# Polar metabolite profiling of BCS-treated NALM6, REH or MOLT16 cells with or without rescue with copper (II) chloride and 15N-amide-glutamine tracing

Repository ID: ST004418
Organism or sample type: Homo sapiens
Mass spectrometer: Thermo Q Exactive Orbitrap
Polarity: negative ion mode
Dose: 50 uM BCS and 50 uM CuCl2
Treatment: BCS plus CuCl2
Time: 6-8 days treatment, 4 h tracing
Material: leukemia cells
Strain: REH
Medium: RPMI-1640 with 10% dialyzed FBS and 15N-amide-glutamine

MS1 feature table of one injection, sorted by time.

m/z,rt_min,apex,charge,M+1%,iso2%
75.009,8.13,8.6e5,-,-,-
85.030,8.13,5.0e5,-,-,-
86.025,8.13,5.0e5,-,-,-
96.960,8.13,3.7e5,-,-,-
100.041,8.13,3.6e5,-,-,-
229.978,8.13,3.5e5,-,-,-
74.025,8.13,3.0e5,-,-,-
393.080,8.13,2.8e5,-,-,-
81.046,8.13,2.5e5,-,-,-
166.016,8.13,2.4e5,-,-,-
95.980,8.13,2.3e5,-,-,-
96.970,8.13,2.2e5,-,-,-
111.022,8.13,2.0e5,-,-,-
260.988,8.13,1.9e5,-,-,-
133.016,8.15,2.3e6,-,-,-
327.057,8.15,1.9e6,1,13,-
87.009,8.15,1.4e6,-,-,-
101.025,8.15,1.4e6,-,-,-
99.009,8.15,1.0e6,-,-,-
88.041,8.15,7.2e5,-,-,-
104.008,8.15,6.7e5,-,-,-
71.014,8.15,6.0e5,-,-,-
161.011,8.15,3.6e5,-,-,-
112.990,8.15,3.5e5,-,-,-
76.970,8.15,3.3e5,-,-,-
83.014,8.15,2.2e5,-,-,-
72.993,8.15,1.7e5,-,-,-
160.027,8.15,1.7e5,-,-,-
189.005,8.15,1.7e5,-,-,-
259.985,8.20,1.4e6,-,-,-
259.978,8.20,8.5e5,-,-,-
397.964,8.20,7.6e5,-,-,-
255.234,8.20,6.9e5,1,22,-
212.076,8.20,6.6e5,-,-,-
109.042,8.20,5.4e5,-,-,-
138.003,8.20,5.2e5,-,-,-
189.022,8.20,4.8e5,-,-,-
276.988,8.20,4.7e5,-,-,-
283.265,8.20,4.0e5,1,19,-
155.001,8.20,3.7e5,-,-,-
